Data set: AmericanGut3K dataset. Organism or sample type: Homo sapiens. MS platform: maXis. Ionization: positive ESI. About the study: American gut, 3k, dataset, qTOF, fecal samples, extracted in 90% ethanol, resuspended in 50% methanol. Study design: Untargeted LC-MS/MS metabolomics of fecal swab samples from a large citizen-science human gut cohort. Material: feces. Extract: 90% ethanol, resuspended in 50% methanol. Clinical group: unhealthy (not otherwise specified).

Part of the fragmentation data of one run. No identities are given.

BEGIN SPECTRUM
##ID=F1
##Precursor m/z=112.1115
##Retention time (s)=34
# Ion m/z|rel. int.
112.1116|999
107.0560|40
95.0867|24
95.0489|111
90.9455|21
86.0626|31
END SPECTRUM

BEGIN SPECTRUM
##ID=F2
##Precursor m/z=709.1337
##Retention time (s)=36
# Ion m/z|rel. int.
624.0370|48
623.0312|177
622.0300|999
558.0160|43
413.9804|41
88.1119|251
END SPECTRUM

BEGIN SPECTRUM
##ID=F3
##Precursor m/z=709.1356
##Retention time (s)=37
# Ion m/z|rel. int.
623.0302|170
622.0330|999
621.8782|51
540.0112|61
88.1120|285
END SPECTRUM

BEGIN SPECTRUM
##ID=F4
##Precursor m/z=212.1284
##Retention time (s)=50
# Ion m/z|rel. int.
212.1252|211
196.1251|85
195.1216|999
194.1149|95
188.0289|43
168.1358|144
151.1103|111
137.1123|43
134.0910|40
133.0860|129
89.0584|217
84.0804|45
END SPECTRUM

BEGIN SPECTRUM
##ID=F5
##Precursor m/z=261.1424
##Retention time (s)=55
# Ion m/z|rel. int.
244.1340|113
244.0910|54
243.1340|999
242.1490|484
242.0964|56
226.1257|62
225.1186|59
224.0707|89
208.0914|60
197.1283|873
188.0908|60
186.0867|54
180.0986|83
171.1125|78
143.1152|76
132.0992|164
113.9603|60
102.0588|60
86.1031|67
86.0803|65
84.0826|99
84.0454|151
END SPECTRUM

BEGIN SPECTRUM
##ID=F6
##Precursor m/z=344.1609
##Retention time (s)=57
# Ion m/z|rel. int.
344.1618|412
342.1772|141
325.1718|141
325.0890|113
309.1085|117
298.1520|360
298.0878|127
294.0881|155
256.1715|124
228.1267|124
213.1029|130
209.0925|137
202.1045|292
201.1012|999
200.1409|172
179.0948|110
174.0860|151
163.1298|137
145.0903|110
134.0581|110
116.0733|463
111.0979|117
END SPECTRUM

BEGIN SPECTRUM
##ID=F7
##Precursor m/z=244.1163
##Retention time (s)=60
# Ion m/z|rel. int.
244.1168|999
242.0869|121
228.1109|205
228.0821|157
227.0812|567
226.1077|804
208.0971|636
201.0978|140
200.0929|105
199.0879|172
197.1280|133
187.1105|110
182.1168|604
173.0696|145
171.0525|157
164.1084|398
154.1216|105
144.0633|129
140.0674|196
132.1053|110
132.0426|131
86.0977|193
END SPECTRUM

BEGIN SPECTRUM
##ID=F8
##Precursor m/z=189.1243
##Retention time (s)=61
# Ion m/z|rel. int.
189.1208|999
173.1283|56
171.1114|151
170.0845|56
163.0919|53
163.0702|51
163.0383|66
153.0166|63
146.0409|90
144.1165|61
144.0304|70
143.1166|873
141.1806|66
136.9482|75
133.1046|195
132.1007|632
130.0990|51
129.0959|61
103.0585|73
87.0978|68
86.0972|875
84.0774|53
END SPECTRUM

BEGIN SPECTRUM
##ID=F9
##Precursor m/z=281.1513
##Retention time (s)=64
# Ion m/z|rel. int.
281.1525|419
265.1180|357
251.0853|98
237.1229|123
219.1435|98
204.1390|75
201.1194|80
197.0377|100
190.1002|91
188.1087|77
184.0980|84
182.0796|196
179.0780|96
177.1190|96
152.1004|93
148.0487|84
141.0411|84
137.0807|112
136.0735|999
123.0727|112
119.0550|100
88.1120|123
END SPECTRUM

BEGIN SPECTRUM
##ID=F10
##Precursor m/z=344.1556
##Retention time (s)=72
# Ion m/z|rel. int.
344.1594|596
342.1996|91
342.1768|78
308.1378|69
300.1699|169
299.2113|76
299.1537|89
298.1532|347
283.1352|98
282.1435|69
245.8930|69
245.0835|78
233.1193|100
229.1193|194
213.1591|65
202.1072|133
201.1019|999
188.1077|122
163.1207|87
128.0690|100
116.0750|113
102.0406|118
END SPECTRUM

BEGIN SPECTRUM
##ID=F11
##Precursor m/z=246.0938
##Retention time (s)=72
# Ion m/z|rel. int.
246.0956|362
228.0841|150
227.0809|999
199.0874|50
173.0709|59
171.0580|45
116.0698|48
END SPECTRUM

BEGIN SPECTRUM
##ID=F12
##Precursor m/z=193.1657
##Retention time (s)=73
# Ion m/z|rel. int.
193.1662|999
184.0758|282
181.9515|250
177.1031|326
176.1237|315
175.0974|228
171.0399|456
168.9700|326
159.0881|337
149.0945|358
149.0686|282
148.0793|521
146.0603|282
137.0815|271
135.0848|326
135.0415|348
130.0966|261
125.0633|228
101.0608|315
95.0843|250
89.0594|358
86.0968|337
END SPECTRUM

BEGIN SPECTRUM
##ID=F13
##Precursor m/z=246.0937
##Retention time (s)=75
# Ion m/z|rel. int.
246.0942|279
229.0963|53
228.0837|191
227.0802|999
199.0858|78
171.0560|60
116.0735|52
END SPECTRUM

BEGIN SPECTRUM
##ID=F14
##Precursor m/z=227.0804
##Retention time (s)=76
# Ion m/z|rel. int.
227.0817|999
209.1212|169
205.1385|125
204.0479|88
201.9555|78
200.0444|106
186.0462|119
185.0122|72
182.0246|72
169.0944|119
157.9839|69
156.9550|78
154.0845|78
153.0811|81
152.0708|85
151.0879|72
132.0474|122
120.0778|85
110.0764|94
109.0764|75
97.9876|78
96.0795|88
END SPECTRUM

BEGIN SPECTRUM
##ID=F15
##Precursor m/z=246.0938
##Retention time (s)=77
# Ion m/z|rel. int.
246.0957|269
228.1087|80
228.0839|194
227.0811|999
199.0921|53
171.0914|49
171.0556|59
132.0432|45
END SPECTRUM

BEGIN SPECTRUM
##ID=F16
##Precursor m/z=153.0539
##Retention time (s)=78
# Ion m/z|rel. int.
153.0540|702
144.0835|45
138.0746|51
138.0575|48
138.0242|49
135.0428|999
130.0785|60
112.0897|43
107.0499|557
95.0498|120
END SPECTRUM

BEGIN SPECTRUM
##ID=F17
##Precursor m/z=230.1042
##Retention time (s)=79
# Ion m/z|rel. int.
226.1565|59
213.1653|57
213.1087|69
212.0906|140
203.1168|88
201.1251|57
188.1342|59
186.1114|74
171.0705|71
161.0705|55
158.1532|59
158.1216|71
155.0816|64
140.0740|57
139.0364|55
138.0925|138
126.0939|62
122.0735|97
110.0715|57
99.0448|62
87.0935|74
86.0966|999
END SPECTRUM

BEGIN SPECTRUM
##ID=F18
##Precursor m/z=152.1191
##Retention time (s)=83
# Ion m/z|rel. int.
152.1229|681
135.0977|95
135.0438|999
129.0270|91
127.9929|88
122.0782|104
118.0588|107
117.0153|54
111.0412|63
110.0938|76
109.0778|173
107.0489|186
95.0477|57
89.0617|82
END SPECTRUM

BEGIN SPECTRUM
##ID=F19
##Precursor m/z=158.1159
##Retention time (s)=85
# Ion m/z|rel. int.
158.1150|999
149.0633|68
148.0892|88
140.1040|74
139.9628|60
135.0292|120
133.9736|63
130.0673|105
128.9524|71
126.9731|100
125.0006|57
116.9678|57
116.0713|60
106.9898|85
98.0960|216
87.0582|65
84.0794|80
79.0534|94
END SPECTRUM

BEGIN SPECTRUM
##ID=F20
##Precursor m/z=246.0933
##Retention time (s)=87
# Ion m/z|rel. int.
246.0934|217
228.0855|231
227.0811|999
199.0844|51
171.0554|69
END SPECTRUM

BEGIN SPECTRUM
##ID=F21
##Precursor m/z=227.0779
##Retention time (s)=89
# Ion m/z|rel. int.
227.0818|999
217.1198|219
211.1024|231
210.1619|238
206.0606|317
203.1130|158
203.0167|158
182.1275|268
181.0585|171
179.1215|158
168.0256|146
161.0408|225
159.9734|152
155.1145|146
149.0860|146
141.9953|189
120.0753|152
113.9616|158
110.0732|146
107.0478|158
105.0370|207
83.0859|158
END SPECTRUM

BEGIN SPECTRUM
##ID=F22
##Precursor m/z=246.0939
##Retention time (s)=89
# Ion m/z|rel. int.
246.0943|164
228.0836|144
227.0809|999
199.0854|48
171.0527|54
END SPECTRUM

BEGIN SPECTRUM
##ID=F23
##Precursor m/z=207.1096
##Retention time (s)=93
# Ion m/z|rel. int.
207.1123|999
205.0390|48
199.1138|46
191.1087|67
190.0753|43
189.0749|113
189.0220|48
177.9384|55
164.0677|57
161.1089|172
160.0929|60
149.1105|137
149.0948|41
146.0969|65
144.9812|41
144.0301|110
143.0653|53
119.0654|62
110.1053|69
107.0407|62
75.0646|81
74.9767|65
END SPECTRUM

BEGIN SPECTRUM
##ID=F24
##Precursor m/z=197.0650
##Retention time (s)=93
# Ion m/z|rel. int.
197.0665|999
190.0616|114
182.0421|114
181.1293|75
180.1088|123
179.1230|129
179.0456|93
174.1197|72
172.1162|90
162.0513|147
158.0555|60
154.9404|84
153.1100|81
141.0470|57
140.0436|461
137.1081|111
136.0769|161
135.0411|69
124.0735|93
111.0558|81
110.1044|96
105.0712|72
END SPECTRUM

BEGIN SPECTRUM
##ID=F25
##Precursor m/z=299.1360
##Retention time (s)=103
# Ion m/z|rel. int.
299.1403|999
297.1749|83
297.1291|60
297.0918|75
267.0820|58
264.0796|137
254.0148|72
246.0715|75
240.1205|90
227.0644|70
222.0733|117
196.0943|83
194.0954|67
153.9940|60
152.1057|58
138.0791|105
137.0711|120
136.0787|58
125.0689|88
98.0630|75
84.0439|57
80.9347|57
END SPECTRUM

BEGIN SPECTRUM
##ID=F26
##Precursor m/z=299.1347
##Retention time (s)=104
# Ion m/z|rel. int.
299.1384|999
285.1399|56
283.1756|47
264.0846|56
252.0971|62
246.0734|48
243.0841|59
239.1022|129
238.1030|66
227.1235|75
226.1284|56
225.1038|47
223.0780|65
222.0762|48
219.2050|46
194.0851|56
186.1160|86
182.0810|48
152.0849|46
138.0792|72
137.0696|76
130.0830|54
END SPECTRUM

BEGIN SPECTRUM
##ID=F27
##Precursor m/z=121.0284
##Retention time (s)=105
# Ion m/z|rel. int.
121.0277|999
116.0373|40
112.0866|55
96.9950|30
91.0532|30
84.0445|44
END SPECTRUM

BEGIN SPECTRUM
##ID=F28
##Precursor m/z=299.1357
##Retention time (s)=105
# Ion m/z|rel. int.
299.1398|999
297.1463|73
282.1190|96
280.1643|131
264.0895|93
263.0974|63
254.1387|74
246.0767|62
239.1017|80
238.1274|68
222.0773|166
221.1026|64
210.1625|87
204.0649|62
194.0836|79
187.1031|67
186.0932|74
185.0119|61
178.0861|67
160.0348|73
138.0793|64
137.0724|98
END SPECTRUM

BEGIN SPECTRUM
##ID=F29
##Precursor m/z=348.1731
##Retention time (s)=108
# Ion m/z|rel. int.
346.1534|224
346.0966|123
331.0885|101
329.1890|104
288.8163|140
283.0746|106
247.1250|118
227.2055|104
217.0822|999
216.0642|99
201.1223|449
197.1247|101
190.0888|162
189.0855|973
183.1160|147
171.0762|138
166.0874|106
132.0998|270
128.0758|104
118.0858|234
102.0557|138
86.0978|217
END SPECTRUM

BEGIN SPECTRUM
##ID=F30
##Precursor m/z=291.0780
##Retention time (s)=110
# Ion m/z|rel. int.
291.0802|489
289.1243|207
289.0950|248
273.1031|268
272.1031|999
256.0623|183
255.0940|177
254.0932|426
250.1361|112
230.0977|248
229.1005|134
212.0903|120
211.0829|164
201.1043|128
199.0810|131
182.0810|109
179.1100|104
176.1011|142
163.1225|183
159.0781|175
135.0596|158
86.0981|117
END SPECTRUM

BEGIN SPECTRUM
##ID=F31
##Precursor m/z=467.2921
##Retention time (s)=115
# Ion m/z|rel. int.
316.1326|42
276.0724|56
239.1453|51
231.1664|248
230.1558|50
229.1539|999
187.0946|43
145.0787|41
116.0692|169
END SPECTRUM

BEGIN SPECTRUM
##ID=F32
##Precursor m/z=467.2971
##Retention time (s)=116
# Ion m/z|rel. int.
465.2040|41
358.7689|44
341.1728|43
298.7800|41
252.1097|64
244.0975|46
234.1300|49
231.1728|181
229.1532|999
195.1456|51
155.0800|42
150.0530|41
137.0800|44
132.0706|43
116.0724|203
86.0958|124
END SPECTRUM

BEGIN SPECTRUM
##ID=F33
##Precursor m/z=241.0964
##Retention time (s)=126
# Ion m/z|rel. int.
241.0976|999
225.1229|96
223.1409|131
219.1573|66
198.1118|94
197.1241|111
197.1063|124
197.0693|103
194.1133|71
194.0543|135
176.0987|67
172.0678|79
171.0553|201
168.1092|69
164.1008|64
142.0862|101
134.0977|75
132.0435|92
125.0775|62
116.0729|88
110.0711|69
86.0966|71
END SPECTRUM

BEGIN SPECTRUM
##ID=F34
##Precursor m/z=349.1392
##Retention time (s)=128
# Ion m/z|rel. int.
349.1421|169
306.1520|72
305.1508|210
304.1612|60
262.1620|217
261.1588|999
245.1374|105
244.1331|912
218.1137|58
217.1032|50
216.1021|376
201.1125|51
200.1056|139
199.0986|102
198.0910|143
186.0916|59
183.0769|53
172.0770|79
171.0672|56
END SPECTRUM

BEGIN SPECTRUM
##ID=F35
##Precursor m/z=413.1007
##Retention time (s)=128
# Ion m/z|rel. int.
413.0982|666
411.2008|75
411.1610|67
369.1854|75
327.1198|63
326.1231|187
325.1212|999
309.1006|114
308.0941|912
280.0635|402
226.1212|73
203.0996|109
200.1053|260
199.1024|127
198.0882|90
184.0840|74
183.0800|103
172.0788|94
171.1098|81
171.0734|65
128.0740|78
86.0969|67
END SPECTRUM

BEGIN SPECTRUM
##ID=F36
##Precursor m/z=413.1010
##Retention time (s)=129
# Ion m/z|rel. int.
413.1008|987
411.1883|84
406.7194|76
351.0932|76
326.1262|256
325.1206|999
309.0936|201
308.0962|668
280.0632|500
258.1119|84
227.1271|85
226.1218|108
215.1373|103
213.1222|78
200.1058|253
199.0982|198
198.0914|270
184.0771|76
178.1275|86
172.0744|139
171.0687|92
142.0806|74
END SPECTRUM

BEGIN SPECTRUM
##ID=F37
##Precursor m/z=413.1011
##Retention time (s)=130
# Ion m/z|rel. int.
413.1003|961
395.0896|75
393.1730|96
340.1524|70
327.1241|70
326.1287|179
325.1185|988
312.1979|96
309.0921|120
308.0937|999
280.0668|193
269.0929|76
263.1493|85
212.1036|113
204.1048|68
200.1083|131
199.0995|180
198.0912|149
197.1296|72
184.0739|97
127.0861|85
84.0820|95
END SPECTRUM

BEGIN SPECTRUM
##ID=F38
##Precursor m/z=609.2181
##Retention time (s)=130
# Ion m/z|rel. int.
306.1169|197
305.1123|999
271.0820|41
270.0756|178
269.0906|42
261.1252|110
252.0636|43
226.0856|139
217.1325|179
201.1106|57
200.1074|232
172.0763|108
END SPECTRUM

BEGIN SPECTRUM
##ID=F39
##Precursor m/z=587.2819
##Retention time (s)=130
# Ion m/z|rel. int.
306.1162|179
305.1127|999
270.0762|101
261.1224|105
226.0858|49
217.1331|139
200.1065|161
172.0758|101
END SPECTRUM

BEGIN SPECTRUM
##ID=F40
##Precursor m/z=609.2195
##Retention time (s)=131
# Ion m/z|rel. int.
306.1161|158
305.1128|999
270.0773|122
261.1200|82
226.0871|68
217.1336|129
200.1061|190
172.0742|98
END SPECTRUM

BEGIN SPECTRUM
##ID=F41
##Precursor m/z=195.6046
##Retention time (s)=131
# Ion m/z|rel. int.
185.0755|170
184.0744|204
182.0931|184
178.0850|999
177.1388|577
177.0800|194
173.0813|267
172.0746|233
170.0627|218
165.0980|228
159.0627|194
156.0949|640
152.1103|238
151.0787|369
150.1275|199
143.1025|592
142.0923|475
137.0659|340
129.0848|301
121.0787|606
116.0646|199
115.0707|369
END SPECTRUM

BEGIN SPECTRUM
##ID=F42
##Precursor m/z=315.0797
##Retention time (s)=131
# Ion m/z|rel. int.
315.0803|147
297.1527|246
296.0660|257
278.0549|345
253.0781|147
252.0761|999
250.0608|182
226.0662|40
225.0656|183
224.0829|51
223.0686|44
222.0648|83
198.0531|63
197.0709|118
195.0544|55
170.0583|75
133.0841|58
103.0387|102
89.0598|45
END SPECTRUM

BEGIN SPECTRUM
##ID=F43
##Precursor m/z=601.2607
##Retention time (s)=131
# Ion m/z|rel. int.
306.1169|165
305.1120|999
270.0756|154
261.1222|142
226.0854|59
217.1332|173
200.1070|181
172.0756|131
END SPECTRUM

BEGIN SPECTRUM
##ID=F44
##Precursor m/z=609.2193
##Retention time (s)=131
# Ion m/z|rel. int.
306.1158|181
305.1128|999
270.0759|122
261.1220|133
226.0853|74
217.1328|145
200.1057|182
172.0754|122
END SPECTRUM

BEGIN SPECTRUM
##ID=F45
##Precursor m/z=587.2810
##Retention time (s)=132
# Ion m/z|rel. int.
306.1154|162
305.1125|999
270.0755|93
261.1222|90
226.0856|54
217.1328|123
200.1066|144
172.0751|88
END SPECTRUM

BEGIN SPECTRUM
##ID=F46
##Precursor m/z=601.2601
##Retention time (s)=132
# Ion m/z|rel. int.
306.1154|153
305.1127|999
270.0752|128
269.0919|44
261.1225|114
226.0856|83
217.1333|157
200.1064|202
172.0753|121
END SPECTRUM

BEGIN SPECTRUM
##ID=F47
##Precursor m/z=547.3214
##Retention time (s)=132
# Ion m/z|rel. int.
305.1116|216
283.1739|154
266.1561|114
265.1537|999
263.1430|128
120.0796|603
104.0538|72
END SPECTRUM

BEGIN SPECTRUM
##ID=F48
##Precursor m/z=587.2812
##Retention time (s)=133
# Ion m/z|rel. int.
306.1155|161
305.1119|999
270.0758|113
261.1230|95
226.0858|50
217.1317|138
200.1060|161
172.0755|108
END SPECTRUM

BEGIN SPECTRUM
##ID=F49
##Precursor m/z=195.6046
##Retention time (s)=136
# Ion m/z|rel. int.
186.0922|78
184.0747|124
183.0658|103
178.0843|999
177.1354|70
174.1146|173
173.0724|75
172.0768|223
171.0667|75
170.0597|125
169.0501|113
165.0804|93
162.0644|105
156.0907|292
152.1167|223
143.1026|380
142.0951|100
142.0700|74
138.0679|381
137.0632|80
129.0867|156
110.0712|75
END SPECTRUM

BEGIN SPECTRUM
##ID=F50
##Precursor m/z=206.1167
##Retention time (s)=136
# Ion m/z|rel. int.
206.1171|999
204.0984|15
203.1129|22
197.0803|18
192.0464|16
190.1192|29
190.0761|16
188.1131|16
188.0690|27
184.0325|16
183.9996|14
183.1354|16
182.0965|22
177.1099|21
162.1272|15
162.0928|28
162.0759|15
144.0503|14
140.1592|16
136.1144|15
120.0802|26
105.0320|16
END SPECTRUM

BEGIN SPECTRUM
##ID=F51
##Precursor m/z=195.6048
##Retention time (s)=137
# Ion m/z|rel. int.
194.1045|76
184.0762|179
183.0659|88
178.1234|101
178.0860|872
174.1127|205
172.0728|169
171.0677|124
169.0812|91
169.0569|88
165.0981|114
159.0680|99
156.0918|999
152.1090|81
150.0971|147
145.0647|152
143.1033|232
142.0812|93
133.0833|109
129.0833|225
END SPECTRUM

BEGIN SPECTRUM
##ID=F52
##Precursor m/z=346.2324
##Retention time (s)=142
# Ion m/z|rel. int.
344.2267|64
329.2050|46
328.2038|269
327.2007|999
221.1381|46
177.1115|175
134.0883|41
133.0854|392
89.0598|351
END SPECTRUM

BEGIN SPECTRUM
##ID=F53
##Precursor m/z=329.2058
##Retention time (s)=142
# Ion m/z|rel. int.
329.2063|44
327.2003|900
283.1746|86
239.1481|72
221.1374|68
178.1152|52
177.1116|406
134.0886|98
133.0855|999
90.0631|59
89.0598|943
END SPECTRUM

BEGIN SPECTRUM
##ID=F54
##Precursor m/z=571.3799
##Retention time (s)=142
# Ion m/z|rel. int.
571.3793|68
381.1165|69
327.1995|285
247.1405|91
246.1880|138
245.1852|999
244.1040|43
228.1109|49
132.1008|59
86.0964|254
END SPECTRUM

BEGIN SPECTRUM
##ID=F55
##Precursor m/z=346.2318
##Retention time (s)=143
# Ion m/z|rel. int.
344.2267|61
329.2049|43
328.2039|309
327.2006|999
239.1475|44
221.1374|42
177.1116|202
134.0893|48
133.0853|472
89.0598|526
END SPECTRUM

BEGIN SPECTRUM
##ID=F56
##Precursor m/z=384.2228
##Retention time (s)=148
# Ion m/z|rel. int.
384.2212|999
382.0847|174
367.0974|60
343.2065|82
341.0997|75
340.1746|64
283.1605|63
258.0569|64
241.1237|64
201.1203|109
183.1186|71
182.0799|141
174.1317|150
173.1262|257
136.0735|113
116.0681|92
114.0574|75
113.0590|92
102.0537|131
89.0602|115
86.0952|156
84.0816|134
END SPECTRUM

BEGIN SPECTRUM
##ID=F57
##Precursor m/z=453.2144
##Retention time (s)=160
# Ion m/z|rel. int.
453.2148|86
451.2149|999
393.2095|116
END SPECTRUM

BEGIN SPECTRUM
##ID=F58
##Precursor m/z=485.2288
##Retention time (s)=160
# Ion m/z|rel. int.
485.2276|252
483.2328|52
482.1998|48
424.2281|246
423.2271|999
409.2112|43
363.2036|85
356.1872|44
350.2011|49
322.1399|43
316.1783|49
295.1600|159
257.1621|57
244.1157|46
229.1154|48
201.1216|51
200.1439|45
181.1067|92
180.1013|267
167.0858|42
132.0772|88
86.0964|53
END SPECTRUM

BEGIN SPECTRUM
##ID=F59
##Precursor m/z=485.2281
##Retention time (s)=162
# Ion m/z|rel. int.
485.2283|320
482.2676|48
468.2214|95
467.2179|344
439.2250|63
425.2352|40
424.2300|221
423.2274|999
408.2054|51
363.2048|61
350.1992|68
296.1617|43
295.1556|92
294.1465|49
182.1166|47
181.1074|43
180.1019|174
END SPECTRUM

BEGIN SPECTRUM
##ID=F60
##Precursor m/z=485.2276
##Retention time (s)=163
# Ion m/z|rel. int.
485.2260|59
483.2676|364
482.2648|999
467.2177|79
424.2303|58
423.2269|220
180.1011|55
END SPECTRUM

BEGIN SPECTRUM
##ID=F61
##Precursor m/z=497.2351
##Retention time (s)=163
# Ion m/z|rel. int.
497.2348|999
495.2510|10
481.1714|9
465.8076|8
459.2925|11
425.2473|8
404.2550|9
315.1505|8
300.1718|12
298.1164|11
285.1537|8
270.1496|12
257.1284|10
251.0555|8
202.0530|10
194.1220|12
181.0918|9
174.0670|8
121.0734|11
120.0789|10
116.0697|11
89.0617|10
END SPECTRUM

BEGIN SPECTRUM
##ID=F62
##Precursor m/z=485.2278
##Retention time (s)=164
# Ion m/z|rel. int.
485.2281|46
483.2675|367
482.2651|999
467.2179|78
424.2312|65
423.2273|202
180.1019|59
END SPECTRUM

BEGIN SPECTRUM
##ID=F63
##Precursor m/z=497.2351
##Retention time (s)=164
# Ion m/z|rel. int.
497.2357|999
495.2415|237
494.2427|12
459.2793|16
438.2224|11
437.2372|23
249.1192|20
207.0520|11
130.0689|12
86.0964|13
END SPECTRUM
